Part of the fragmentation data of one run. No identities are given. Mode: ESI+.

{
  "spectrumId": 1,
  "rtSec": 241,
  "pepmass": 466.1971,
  "ions": [[466.2031,100],[464.2704,15],[458.6888,14],[433.1091,13],[406.1793,26],[394.1653,12],[388.1680,14],[380.1791,13],[380.1408,11],[347.1627,11],[346.1556,13],[345.1185,12],[334.1514,16],[301.1681,13],[294.2199,11],[285.1259,12],[271.2072,15],[259.1095,14],[195.1245,11],[183.9916,15],[141.0591,14],[134.0946,11]]
}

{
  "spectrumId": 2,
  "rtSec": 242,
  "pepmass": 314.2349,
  "ions": [[314.2370,59],[300.1244,6],[293.9787,10],[290.9300,8],[287.1231,10],[250.8956,8],[234.9398,7],[232.9256,7],[213.1062,6],[206.0354,8],[202.0797,6],[189.0078,6],[158.0624,8],[149.0607,100],[148.0803,7],[144.1115,7],[130.0882,8],[122.0221,7],[106.0360,6],[105.0312,14],[85.0280,36],[77.0407,7]]
}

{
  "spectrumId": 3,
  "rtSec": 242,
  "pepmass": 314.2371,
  "ions": [[314.2359,64],[312.2168,10],[304.1830,10],[301.1442,12],[281.1256,9],[255.1798,12],[255.1598,11],[223.1215,10],[217.1519,9],[201.1398,9],[201.0112,8],[192.0485,8],[192.0283,9],[157.0485,8],[153.1273,10],[150.0658,15],[150.0363,8],[149.0600,100],[117.0648,9],[105.0356,14],[85.0276,25],[83.0622,12]]
}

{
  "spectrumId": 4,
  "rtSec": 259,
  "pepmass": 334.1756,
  "ions": [[332.0284,27],[307.1508,23],[285.1456,50],[267.1325,24],[265.1558,33],[264.1650,25],[259.9891,32],[251.0162,31],[246.1576,35],[228.1492,42],[215.1483,24],[197.0750,24],[194.0406,25],[183.0357,25],[172.9747,36],[150.0568,27],[149.0595,100],[149.0364,26],[116.9881,41],[101.8970,25],[99.0834,32],[93.0672,24]]
}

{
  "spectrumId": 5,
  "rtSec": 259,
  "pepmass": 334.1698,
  "ions": [[325.0880,23],[306.1445,15],[293.0468,19],[255.1698,14],[251.1178,15],[247.1611,24],[246.1582,15],[235.7361,11],[219.1427,19],[208.9968,12],[203.0587,12],[189.0082,16],[188.1506,11],[186.1463,15],[178.0113,14],[174.1454,19],[167.0636,14],[163.1469,13],[149.0601,100],[136.0128,16],[123.0712,19],[110.9756,21]]
}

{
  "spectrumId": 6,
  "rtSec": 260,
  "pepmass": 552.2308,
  "ions": [[531.2277,13],[530.2178,20],[529.2154,100],[527.6467,9],[516.3267,9],[511.1972,28],[509.2675,9],[493.1965,29],[484.9888,11],[474.5000,11],[465.2169,9],[432.2559,19],[431.2452,33],[414.2494,13],[413.2360,49],[396.2402,9],[395.2272,32],[299.1376,11],[272.9910,11],[255.0861,12],[224.0244,9],[92.0605,10]]
}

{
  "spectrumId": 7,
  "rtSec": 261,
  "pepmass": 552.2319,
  "ions": [[533.2177,8],[531.2105,10],[530.2206,43],[529.2137,100],[512.2079,24],[511.2007,60],[506.0381,10],[500.3351,8],[494.1942,9],[493.1900,28],[473.3601,8],[449.2614,20],[432.2602,11],[431.2452,35],[414.2419,29],[413.2369,73],[396.2313,9],[395.2293,46],[338.1085,9],[251.0992,12],[119.0883,7],[107.0882,9]]
}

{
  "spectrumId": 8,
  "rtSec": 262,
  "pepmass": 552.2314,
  "ions": [[531.2211,5],[530.2183,34],[529.2145,100],[513.2047,8],[512.2198,8],[511.2035,17],[508.1062,4],[494.1992,6],[494.1577,5],[493.1938,21],[493.0989,5],[449.2654,6],[432.2507,7],[431.2454,35],[417.2246,5],[414.2414,6],[413.2367,46],[396.2342,7],[395.2318,19],[249.0811,6],[172.9413,4],[163.1455,6]]
}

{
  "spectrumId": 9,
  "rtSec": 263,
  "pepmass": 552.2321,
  "ions": [[547.2398,8],[532.2231,7],[531.2167,22],[530.2142,18],[529.2154,100],[512.2231,14],[511.2041,37],[501.3086,6],[493.1967,21],[450.2530,6],[449.2627,8],[432.2481,16],[431.2480,16],[414.2446,19],[413.2401,42],[395.2288,31],[357.2841,6],[349.0621,8],[333.1718,6],[269.1028,6],[236.9595,5],[201.1653,9]]
}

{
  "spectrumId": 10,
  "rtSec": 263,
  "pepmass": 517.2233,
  "ions": [[517.2241,56],[485.3463,6],[463.2959,13],[401.3518,9],[401.1453,8],[383.0902,9],[351.9229,6],[339.2708,11],[338.2605,9],[331.1906,6],[308.1515,6],[300.2136,6],[269.1602,7],[257.1457,5],[219.0268,9],[205.1593,7],[185.0432,7],[173.0957,6],[172.9451,6],[163.1160,8],[142.9388,100],[133.1014,6]]
}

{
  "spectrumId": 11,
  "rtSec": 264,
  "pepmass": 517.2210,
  "ions": [[517.2241,68],[515.3187,7],[515.2908,7],[514.3175,8],[496.2706,6],[437.8957,6],[437.2566,12],[357.2778,8],[335.2033,5],[299.1520,5],[287.1324,7],[283.2525,8],[258.9821,5],[257.1889,7],[254.1028,5],[217.1246,8],[213.0170,6],[199.0659,7],[177.0579,8],[145.0980,7],[142.9381,100],[85.0301,5]]
}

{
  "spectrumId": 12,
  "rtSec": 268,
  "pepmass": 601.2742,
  "ions": [[601.2673,11],[564.3550,8],[562.3527,10],[538.7510,9],[535.0248,8],[460.2133,8],[423.3315,9],[422.1073,11],[389.3248,12],[302.9165,8],[301.1644,11],[300.1499,21],[299.1406,100],[293.0655,9],[285.1197,8],[277.1774,8],[190.0395,8],[180.1158,8],[175.0296,8],[166.0897,9],[149.1433,8],[120.0787,8]]
}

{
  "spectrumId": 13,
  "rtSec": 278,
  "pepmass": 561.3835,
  "ions": [[541.3907,47],[516.9830,48],[516.4948,48],[512.6021,47],[491.9789,58],[480.3073,63],[444.7686,52],[443.1573,52],[391.1620,65],[383.3428,74],[367.3372,73],[359.8530,56],[344.0841,47],[286.1360,56],[245.1362,53],[221.0360,48],[191.1819,77],[189.0067,55],[164.8967,50],[141.0178,73],[131.9723,53],[121.0992,100]]
}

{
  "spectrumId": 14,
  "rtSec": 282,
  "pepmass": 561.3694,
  "ions": [[559.3489,45],[546.2873,63],[526.1697,54],[521.2070,54],[488.0814,54],[426.9720,42],[400.9493,42],[385.3426,42],[367.3413,65],[366.3336,45],[365.3218,72],[324.1286,60],[257.2273,46],[255.2077,57],[247.0867,37],[245.0477,62],[213.1179,100],[194.0163,40],[191.1452,51],[163.1479,45],[150.1425,45],[141.0203,45]]
}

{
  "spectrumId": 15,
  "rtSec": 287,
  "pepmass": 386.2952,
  "ions": [[386.2911,100],[384.1309,4],[383.2461,5],[367.3523,5],[331.2890,5],[296.0018,6],[291.0485,6],[285.6970,6],[273.0241,4],[270.9904,6],[226.9951,6],[184.9963,5],[183.1795,8],[175.1302,6],[174.0667,4],[172.9486,5],[165.1588,5],[163.1480,5],[109.0982,25],[95.0831,9],[85.0272,5],[83.0873,15]]
}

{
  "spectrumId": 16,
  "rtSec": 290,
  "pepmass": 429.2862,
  "ions": [[429.2896,100],[427.2639,9],[413.3109,20],[411.2875,9],[408.7072,12],[385.1930,7],[381.6665,7],[372.7671,7],[335.1805,7],[307.2454,8],[307.0256,8],[300.9344,10],[297.0530,12],[291.2191,8],[287.2370,9],[239.0909,8],[229.1609,11],[204.9339,7],[191.1066,9],[184.9899,9],[147.0011,8],[90.9763,11]]
}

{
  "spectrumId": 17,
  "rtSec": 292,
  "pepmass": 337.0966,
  "ions": [[335.2263,81],[313.2043,50],[313.0086,50],[296.1443,67],[294.1017,62],[279.2025,71],[258.0452,62],[256.9617,100],[248.2568,45],[247.8980,48],[234.0175,67],[220.1512,76],[201.9485,57],[182.0601,45],[177.0043,45],[162.9945,81],[160.8179,88],[154.0152,50],[151.1112,45],[142.0756,55],[115.0523,64],[107.0752,50]]
}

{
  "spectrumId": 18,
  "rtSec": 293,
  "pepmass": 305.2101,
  "ions": [[305.2089,100],[294.0608,4],[290.0949,4],[285.1367,5],[282.9907,9],[274.9764,5],[268.1958,4],[265.0486,4],[253.9728,5],[250.8684,5],[239.0763,6],[229.9749,8],[213.0541,4],[207.9925,6],[205.9910,8],[187.0610,5],[169.0456,7],[153.0506,7],[144.0362,7],[128.9769,4],[122.0248,8],[100.1131,5]]
}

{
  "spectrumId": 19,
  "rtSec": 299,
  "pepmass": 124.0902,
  "ions": [[121.9964,100],[96.0418,44]]
}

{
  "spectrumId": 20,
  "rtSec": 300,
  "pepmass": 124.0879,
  "ions": [[124.0870,100],[121.0229,7],[84.9600,13],[83.0587,7],[79.0530,7]]
}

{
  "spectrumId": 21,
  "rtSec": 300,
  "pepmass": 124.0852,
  "ions": [[124.0871,100],[102.9691,5],[99.9492,3],[84.9485,4],[84.0426,13],[83.0631,8]]
}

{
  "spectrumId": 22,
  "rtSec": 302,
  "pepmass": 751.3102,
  "ions": [[669.6251,6],[618.6497,7],[583.2817,8],[461.1910,6],[449.1207,5],[448.7307,7],[439.2037,11],[438.1953,25],[437.3182,6],[437.1961,100],[430.1019,6],[401.0125,5],[390.9641,7],[371.2105,7],[338.1159,14],[337.1496,5],[337.0308,5],[335.1840,5],[297.9672,9],[297.1669,6],[238.0084,8],[212.0934,7]]
}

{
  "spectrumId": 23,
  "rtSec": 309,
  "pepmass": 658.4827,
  "ions": [[658.4870,7],[625.3114,6],[618.3943,6],[542.1365,6],[526.1229,5],[513.3595,6],[465.3452,5],[443.3456,5],[407.2951,6],[294.2314,7],[291.2161,11],[233.1726,17],[213.0021,7],[196.1460,4],[194.9269,7],[181.0897,6],[178.9739,7],[175.1349,12],[117.0911,100],[115.0743,5],[95.0827,6],[80.9486,5]]
}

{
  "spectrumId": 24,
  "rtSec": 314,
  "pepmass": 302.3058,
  "ions": [[302.3091,100],[293.9204,7],[287.2112,6],[287.0147,7],[284.2791,7],[263.0798,6],[261.9235,6],[261.0647,6],[258.2816,5],[240.2336,6],[227.9510,6],[180.1062,10],[173.0526,6],[167.0437,5],[162.0744,9],[151.0739,10],[130.0875,11],[111.0681,9]]
}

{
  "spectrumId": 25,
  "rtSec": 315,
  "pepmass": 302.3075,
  "ions": [[302.3091,100],[300.2722,8],[299.8319,7],[285.1386,9],[283.1246,10],[282.2830,8],[273.9661,9],[267.1801,7],[253.9478,8],[251.0599,8],[249.9625,7],[241.2364,7],[230.0189,11],[212.9954,8],[197.0117,9],[175.8964,9],[141.0012,13],[134.1020,6],[113.0659,8],[95.0853,13],[88.0730,16],[86.0942,7]]
}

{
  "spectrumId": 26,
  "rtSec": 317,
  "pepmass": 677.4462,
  "ions": [[677.4531,100],[675.4510,9],[657.3843,8],[529.3339,8],[501.3740,7],[494.2644,8],[472.2511,7],[464.2350,11],[415.2274,9],[413.1709,7],[400.6518,9],[360.2479,7],[337.1067,22],[323.1485,7],[314.1721,13],[313.1530,7],[280.1817,8],[268.1218,7],[263.0962,7],[244.9357,7],[223.0688,10],[187.0194,8]]
}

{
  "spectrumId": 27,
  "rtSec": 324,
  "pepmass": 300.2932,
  "ions": [[297.9955,14],[284.2999,34],[284.1727,20],[283.2838,21],[283.1470,14],[282.2837,100],[277.1015,16],[276.9969,19],[267.0016,12],[259.1541,14],[246.0641,19],[239.1609,10],[226.0996,12],[219.9328,14],[216.0569,16],[207.1785,12],[193.0434,13],[134.0671,11],[131.8380,23],[121.0998,17],[109.0987,15],[93.0724,15]]
}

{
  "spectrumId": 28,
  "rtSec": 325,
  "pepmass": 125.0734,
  "ions": [[116.9728,60],[107.0871,56],[102.9718,40],[84.9620,100],[83.0595,56]]
}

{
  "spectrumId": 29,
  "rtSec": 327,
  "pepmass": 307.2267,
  "ions": [[307.2246,100],[291.2552,8],[291.0240,8],[263.1142,6],[251.0200,6],[228.9167,7],[223.8742,6],[206.9230,6],[199.1193,7],[188.0533,8],[177.0166,8],[176.9417,10],[176.0427,6],[151.0913,6],[145.1028,9],[140.1030,6],[135.1024,7],[119.0907,7],[93.0692,6],[91.0535,7],[86.0956,6],[81.0711,12]]
}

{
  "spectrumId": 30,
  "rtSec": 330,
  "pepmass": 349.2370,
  "ions": [[349.2368,100],[347.2246,4],[347.1919,5],[314.1535,3],[314.1028,4],[291.1537,4],[275.2020,3],[271.0826,5],[267.1651,7],[266.1384,4],[261.0241,4],[258.1100,4],[223.2080,4],[214.0344,5],[186.0950,3],[109.0551,4]]
}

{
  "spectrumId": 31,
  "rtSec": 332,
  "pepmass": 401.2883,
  "ions": [[401.2903,100],[399.3042,11],[387.1892,5],[384.2834,5],[383.2781,10],[300.9446,5],[268.2269,6],[268.1888,7],[263.0821,5],[257.8567,9],[239.2380,7],[236.9614,5],[220.1820,6],[205.0278,7],[197.0838,5],[189.1648,6],[183.9045,12],[161.0149,5],[141.0016,6],[130.0455,7],[123.0465,8],[95.0815,5]]
}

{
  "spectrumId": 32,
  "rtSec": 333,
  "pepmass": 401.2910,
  "ions": [[401.2897,100],[399.3046,38],[383.2687,7],[368.0734,5],[362.8168,7],[360.1920,5],[349.0564,6],[332.1622,6],[299.2648,6],[288.0817,8],[236.9817,5],[227.0309,6],[226.1884,7],[219.1835,6],[216.1282,7],[212.0339,5],[190.0790,6],[176.0352,5],[172.9582,5],[145.0385,6],[133.0609,19],[114.0186,6]]
}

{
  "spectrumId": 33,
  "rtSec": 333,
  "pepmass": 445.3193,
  "ions": [[445.3162,100],[443.7212,9],[443.3410,10],[443.3011,12],[440.1075,8],[402.1983,8],[357.1978,19],[353.9249,16],[342.1466,7],[333.2161,8],[316.9495,8],[279.2379,9],[265.2540,11],[261.9145,10],[237.1239,12],[222.0797,8],[218.1102,7],[218.0847,8],[195.0445,8],[185.0575,9],[177.0109,8],[86.1029,11]]
}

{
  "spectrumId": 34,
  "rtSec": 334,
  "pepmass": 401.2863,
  "ions": [[401.2915,100],[399.3030,9],[366.9890,6],[351.1526,5],[347.6712,7],[291.9895,6],[253.9516,4],[228.0590,4],[215.0310,5],[214.9146,7],[212.2080,5],[211.0523,5],[180.9050,5],[165.1154,4],[165.0284,5],[165.0091,5],[163.1547,11],[158.9671,5],[143.0009,5],[135.0036,7],[133.0626,8],[81.0705,11]]
}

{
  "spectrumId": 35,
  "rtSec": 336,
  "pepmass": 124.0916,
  "ions": [[97.0758,97],[84.0538,83],[84.0429,100]]
}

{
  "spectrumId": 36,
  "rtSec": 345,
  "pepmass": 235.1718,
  "ions": [[235.1704,100],[232.9848,5],[218.1221,4],[214.1322,6],[214.0251,7],[213.0085,5],[177.0148,4],[176.0930,8],[160.0039,10],[157.1029,6],[152.9785,9],[152.1603,7],[152.0209,6],[132.8318,6],[110.0169,5],[95.0819,5]]
}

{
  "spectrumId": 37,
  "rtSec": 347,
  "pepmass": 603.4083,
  "ions": [[603.4050,100],[593.3391,9],[585.1955,12],[584.1694,14],[559.0776,12],[557.2803,15],[467.2518,10],[425.7809,10],[418.1715,11],[397.0711,9],[341.3076,52],[263.0668,10],[261.0475,10],[254.2039,12],[251.1315,13],[228.0856,9],[216.0605,9],[213.9624,9],[205.1208,16],[190.9491,9],[163.0237,13],[155.0128,11]]
}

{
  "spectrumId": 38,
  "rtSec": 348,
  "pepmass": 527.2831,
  "ions": [[527.2908,21],[525.3018,9],[457.2223,9],[440.9810,11],[426.8276,8],[423.9537,7],[409.2001,7],[382.0145,8],[341.3074,31],[340.8644,7],[339.2894,23],[339.0920,8],[288.1399,10],[259.0972,8],[257.9461,10],[207.0189,7],[184.0288,8],[174.9559,8],[173.0182,9],[155.0156,11],[142.9384,100],[89.0565,10]]
}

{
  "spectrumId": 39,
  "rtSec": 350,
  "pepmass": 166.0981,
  "ions": [[166.0998,65],[161.9433,12],[150.0696,6],[150.0488,6],[147.0810,5],[143.9992,6],[137.0929,6],[125.0932,8],[124.0874,100],[107.0541,6],[95.0871,10],[84.9564,26],[82.0242,10],[81.0435,7]]
}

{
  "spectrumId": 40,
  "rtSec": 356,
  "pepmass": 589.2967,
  "ions": [[589.2955,25],[586.2949,9],[504.2931,9],[464.2331,10],[460.2647,10],[443.2663,9],[343.1672,11],[301.1581,41],[300.1458,33],[299.1409,100],[297.1312,10],[261.1479,9],[259.1435,9],[222.1245,10],[210.1308,9],[193.0947,11],[186.1122,12],[180.1037,37],[174.9811,9],[164.9216,11],[121.0928,15],[95.0839,10]]
}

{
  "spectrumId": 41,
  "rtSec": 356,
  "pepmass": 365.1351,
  "ions": [[363.2564,47],[324.0961,50],[312.1544,88],[305.1744,62],[304.1755,50],[293.1594,88],[275.9585,50],[241.0744,62],[229.1995,94],[186.1507,74],[185.1323,56],[167.0299,68],[163.0728,47],[152.9821,68],[149.1362,94],[142.1684,100],[140.1083,50],[116.0791,71],[112.0490,56],[80.9480,68],[79.0547,53]]
}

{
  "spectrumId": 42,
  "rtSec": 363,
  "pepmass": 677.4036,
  "ions": [[677.4106,100],[675.4280,8],[659.8708,8],[632.9187,9],[631.4084,14],[538.5250,7],[438.2500,7],[365.1438,12],[354.1746,8],[350.2445,19],[349.2325,26],[348.6660,8],[340.9187,9],[337.2128,7],[336.8589,10],[297.9301,7],[251.0250,6],[189.0164,7],[161.1320,7],[152.1101,8],[126.0222,10],[106.9626,6]]
}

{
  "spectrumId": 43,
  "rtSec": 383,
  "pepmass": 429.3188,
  "ions": [[429.3211,100],[427.3597,24],[427.3116,5],[426.3614,12],[412.3226,3],[367.9577,3],[357.2371,3],[336.1826,3],[326.2780,3],[322.2179,4],[317.0278,3],[280.9367,3],[245.2241,3],[238.1218,3],[229.1040,3],[203.0154,5],[186.9614,5],[171.0659,3],[157.0537,4],[152.1577,4],[150.0609,4],[85.0277,19]]
}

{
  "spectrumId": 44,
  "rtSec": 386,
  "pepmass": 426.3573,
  "ions": [[426.3630,100],[424.3463,41],[424.3120,10],[424.2119,6],[422.0373,4],[420.2917,4],[402.0371,4],[376.2532,4],[365.2880,4],[359.2565,4],[341.1190,4],[324.2048,4],[302.1575,4],[265.2501,6],[263.2455,7],[247.0048,4],[169.0907,3],[137.0577,4],[135.1164,4],[109.1006,5],[107.0841,4],[85.0272,27]]
}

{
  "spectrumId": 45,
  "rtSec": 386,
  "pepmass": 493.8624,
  "ions": [[492.3073,7],[478.3293,7],[448.9137,5],[446.2253,5],[439.3038,5],[426.7778,6],[407.0500,5],[398.1842,4],[374.2256,6],[358.9783,4],[357.0976,6],[343.2332,6],[275.1560,6],[184.0749,100],[147.1164,5],[125.0038,13],[117.0901,5],[104.1050,17],[101.0935,8],[100.0734,11],[90.9756,5],[86.0959,4]]
}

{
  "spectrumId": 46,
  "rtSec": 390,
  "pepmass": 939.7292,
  "ions": [[642.4808,9],[641.4752,23],[344.2280,15],[343.2254,100]]
}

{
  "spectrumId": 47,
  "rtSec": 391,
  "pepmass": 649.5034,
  "ions": [[647.4037,5],[646.4335,5],[550.1572,5],[528.3001,6],[374.2312,4],[371.1815,6],[369.1803,5],[367.2103,4],[363.2819,6],[355.2263,4],[352.2544,11],[351.2564,48],[343.2225,6],[338.1158,7],[337.1071,19],[322.2360,7],[321.2438,100],[321.1933,7],[317.0642,8],[243.0220,7],[221.9899,4],[144.0715,4]]
}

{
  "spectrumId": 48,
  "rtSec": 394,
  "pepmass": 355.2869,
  "ions": [[355.2843,100],[345.8391,4],[339.2147,3],[332.3080,4],[319.2348,4],[308.2581,4],[297.1465,3],[266.2416,4],[242.9085,3],[235.1089,3],[231.1418,3],[230.1144,4],[225.7555,4],[180.1135,3],[172.1097,4],[158.0149,3],[137.1334,3],[137.0917,4],[113.0618,3],[111.1180,3],[97.1006,4],[90.9771,4]]
}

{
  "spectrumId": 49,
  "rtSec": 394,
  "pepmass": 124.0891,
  "ions": [[124.0875,100],[116.9743,2]]
}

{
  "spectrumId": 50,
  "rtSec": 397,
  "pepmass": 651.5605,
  "ions": [[626.6960,9],[619.0140,6],[594.5417,6],[592.5394,8],[504.1309,7],[373.2656,5],[357.1635,6],[356.9767,10],[339.2781,5],[338.2763,19],[338.2134,6],[338.1060,18],[337.2732,100],[337.1075,75],[337.0753,7],[314.7945,6],[283.1223,5],[233.0076,6],[212.1325,8],[151.1481,6],[139.0581,7],[123.1139,5]]
}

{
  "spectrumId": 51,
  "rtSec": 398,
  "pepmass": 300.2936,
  "ions": [[300.2928,100],[283.2639,24],[282.2802,15],[271.2128,4],[263.2308,4],[241.1023,6],[205.1278,5],[204.1718,5],[170.1652,7],[169.1230,5],[158.1572,7],[153.1295,6],[142.1373,9],[112.0874,4],[109.1042,5],[97.1060,7],[85.0885,5],[83.0848,4]]
}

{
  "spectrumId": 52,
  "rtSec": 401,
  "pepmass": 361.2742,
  "ions": [[361.2742,100],[359.3668,4],[359.2767,7],[305.2972,5],[294.1069,3],[290.8236,4],[226.9484,3],[215.9947,3],[203.0588,6],[171.0684,5],[163.0773,14],[158.9426,4],[85.0414,5]]
}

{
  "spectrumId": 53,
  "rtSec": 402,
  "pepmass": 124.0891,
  "ions": [[124.0872,100],[104.0503,3]]
}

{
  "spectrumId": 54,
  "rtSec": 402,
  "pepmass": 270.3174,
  "ions": [[270.3192,100],[251.2275,6],[248.1459,6],[243.1180,6],[243.0943,4],[235.1380,7],[230.1457,5],[155.0876,5],[85.1057,6],[82.0279,5],[80.9482,5]]
}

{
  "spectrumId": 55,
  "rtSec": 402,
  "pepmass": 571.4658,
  "ions": [[571.4664,71],[555.2936,18],[554.4872,21],[553.4289,30],[371.2330,72],[363.1968,17],[355.2900,22],[323.1067,21],[319.0948,21],[316.2329,30],[314.8544,21],[313.2654,24],[283.1807,27],[217.0847,19],[177.1116,19],[173.0281,21],[135.0060,24],[133.0872,100],[125.0229,18],[89.0594,19],[87.9759,17],[81.0302,19]]
}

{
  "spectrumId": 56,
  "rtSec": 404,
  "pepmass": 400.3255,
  "ions": [[398.3293,37],[380.3453,45],[365.2425,49],[359.2365,67],[345.2747,39],[342.2724,67],[341.2772,61],[339.2218,45],[291.2671,49],[275.1934,45],[263.9539,37],[255.2262,53],[247.9285,33],[240.0738,49],[239.1192,37],[213.8235,33],[197.1284,53],[190.1764,39],[184.0709,37],[111.1153,63],[85.0280,100]]
}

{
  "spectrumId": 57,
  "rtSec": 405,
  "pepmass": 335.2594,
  "ions": [[335.2587,100],[333.3389,15],[333.2068,14],[316.2326,18],[296.2617,18],[287.1960,12],[280.9664,16],[263.9768,12],[254.1427,14],[234.1833,16],[181.0855,22],[151.0974,26],[137.0945,13],[133.0859,34],[110.1057,17],[99.1126,16],[83.0854,14]]
}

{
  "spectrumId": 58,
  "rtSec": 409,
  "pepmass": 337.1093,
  "ions": [[337.1076,100],[335.2720,2],[335.2336,3],[335.1463,1],[321.3230,1],[317.1548,1],[310.1927,1],[298.0388,1],[297.8790,2],[294.6763,2],[292.8300,1],[282.2863,2],[270.9666,2],[263.2800,2],[262.9650,1],[215.0037,1],[178.1704,2],[135.1230,1],[127.0764,2],[123.0445,2],[95.0850,3],[90.9787,2]]
}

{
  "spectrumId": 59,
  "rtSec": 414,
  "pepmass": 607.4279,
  "ions": [[605.3852,6],[433.1391,4],[432.3971,24],[431.3932,33],[419.2368,4],[393.2629,5],[354.1877,4],[337.1053,5],[333.2467,5],[308.9794,5],[234.9195,4],[166.0973,13],[165.0913,100],[83.0844,4]]
}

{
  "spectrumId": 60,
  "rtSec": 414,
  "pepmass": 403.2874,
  "ions": [[403.2876,100],[401.3491,24],[401.2906,18],[400.3293,6],[377.3010,6],[338.2258,7],[338.0222,10],[337.1000,13],[314.2251,8],[271.1170,8],[266.8467,6],[223.0919,5],[179.0358,7],[148.9699,8],[134.9964,6],[111.0794,6]]
}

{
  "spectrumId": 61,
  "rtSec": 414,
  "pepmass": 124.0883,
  "ions": [[124.0873,100],[102.9703,2],[84.0448,3],[83.0630,2],[81.0706,3]]
}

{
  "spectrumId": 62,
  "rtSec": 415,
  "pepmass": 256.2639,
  "ions": [[256.2661,100],[240.1266,8],[239.2379,5],[231.1326,11],[229.1631,5],[210.0065,5],[162.1115,12],[151.1135,7],[132.9858,8],[121.0989,7],[120.9919,8],[116.1031,6],[110.0744,6],[105.0718,5],[100.0744,6],[97.1024,5],[96.0903,7],[85.0244,7]]
}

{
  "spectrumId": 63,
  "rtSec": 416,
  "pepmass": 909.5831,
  "ions": [[909.5864,100],[906.6546,17],[905.6390,6],[865.5762,8],[864.5881,8],[863.5792,5],[697.8193,5],[657.0794,6],[649.3434,5],[642.9398,5],[592.1562,5],[571.2833,7],[570.2263,5],[393.2838,6],[329.1951,6],[293.0717,6],[285.9476,4],[265.1604,6],[261.1726,5],[222.0117,7],[158.0879,7],[139.0775,5]]
}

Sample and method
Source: Homo sapiens
Acquired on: impact
Sample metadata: method: C18 reverse phase, ESI positive, Maxis Impact HD; time: day 6; material: feces; extract: ethanol-water (9:1); clinical group: healthy
Dataset: Malawi Legume Study
Tags: Stool, metabolomics
